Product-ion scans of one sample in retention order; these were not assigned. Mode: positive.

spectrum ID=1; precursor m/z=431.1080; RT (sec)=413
m/z  I(rel)
149.0233  100
150.0267  4
189.0562  17
207.0651  80
208.0691  7
265.1076  20
268.1924  3
297.0398  31
298.0441  4
355.0823  14
END

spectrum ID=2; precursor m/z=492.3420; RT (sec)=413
m/z  I(rel)
283.0968  3
328.2486  100
329.2499  10
337.0231  3
453.1113  29
END

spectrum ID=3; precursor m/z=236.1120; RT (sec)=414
m/z  I(rel)
208.1111  5
220.1130  10
221.1201  100
222.1252  12
END

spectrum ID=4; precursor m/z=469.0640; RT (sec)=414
m/z  I(rel)
114.0949  19
117.0686  19
131.0925  17
224.2398  37
288.1976  17
296.2513  17
304.1856  28
304.1974  20
304.2129  30
305.1618  48
305.1936  41
306.1649  40
306.1974  45
306.2124  100
306.2315  26
370.1200  24
398.1936  41
431.0302  25
END

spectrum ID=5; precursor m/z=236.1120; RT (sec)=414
m/z  I(rel)
208.1118  4
220.1128  11
221.1201  100
222.1251  15
END

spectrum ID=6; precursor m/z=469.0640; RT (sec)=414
m/z  I(rel)
133.1049  38
147.1235  31
149.0193  19
174.0982  20
196.1704  20
253.1169  20
258.2242  17
288.1882  18
289.1844  20
305.1824  23
306.2101  100
310.1543  20
330.7546  18
375.2049  20
398.1962  89
423.1792  19
450.3055  18
451.2138  23
END

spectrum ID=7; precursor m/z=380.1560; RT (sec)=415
m/z  I(rel)
91.0568  5
149.0247  5
305.1017  5
308.8989  7
324.1574  100
325.1583  10
326.1519  5
336.2021  15
337.2031  5
END

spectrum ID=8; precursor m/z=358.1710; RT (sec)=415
m/z  I(rel)
137.0602  15
147.0802  15
150.0932  38
175.0782  15
178.0877  19
193.0848  19
194.1543  24
202.0839  13
202.0946  15
220.0990  66
232.1716  13
248.1295  45
276.1223  100
302.1761  13
312.2015  39
322.1875  13
330.2071  12
340.1880  13
END

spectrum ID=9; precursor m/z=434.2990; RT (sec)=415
m/z  I(rel)
107.0880  12
112.1118  57
126.0909  12
133.1071  10
135.1185  14
173.1331  10
175.1481  26
177.1305  18
189.1554  11
189.1643  17
208.1725  17
217.1628  16
235.1684  33
263.1327  11
334.2725  100
334.2845  46
335.2766  31
434.2987  13
END

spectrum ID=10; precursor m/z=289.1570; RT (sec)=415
m/z  I(rel)
117.0773  37
117.0822  49
121.1147  29
126.0600  45
128.0609  45
138.0656  38
143.0899  69
147.0783  33
155.0902  65
159.1172  31
171.0751  42
171.0809  100
171.0891  53
190.0520  42
211.1138  64
219.1064  34
243.1285  29
289.1564  29
END

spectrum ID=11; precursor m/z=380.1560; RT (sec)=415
m/z  I(rel)
98.0991  7
119.0520  8
135.0797  7
137.0728  9
161.1017  10
179.0585  6
193.1233  7
215.0736  6
247.0992  8
252.1556  13
274.2211  7
296.1690  15
303.1489  7
306.1059  22
317.2117  6
324.1604  100
336.1933  15
337.2095  9
END

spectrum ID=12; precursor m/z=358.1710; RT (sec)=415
m/z  I(rel)
83.0499  11
107.0858  11
137.0628  24
150.0929  19
188.1135  10
194.1554  73
202.0863  15
220.0945  19
220.1065  24
221.1189  10
232.1674  11
276.1246  58
312.1989  100
313.2050  12
317.1724  15
322.1863  14
330.2159  11
340.1890  13
END

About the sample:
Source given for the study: cover crops
Preparation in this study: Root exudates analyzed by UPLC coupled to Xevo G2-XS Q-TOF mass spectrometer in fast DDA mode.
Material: root exudate
Study: CoverCrop RootExudates LCMS/MS DDA
MassIVE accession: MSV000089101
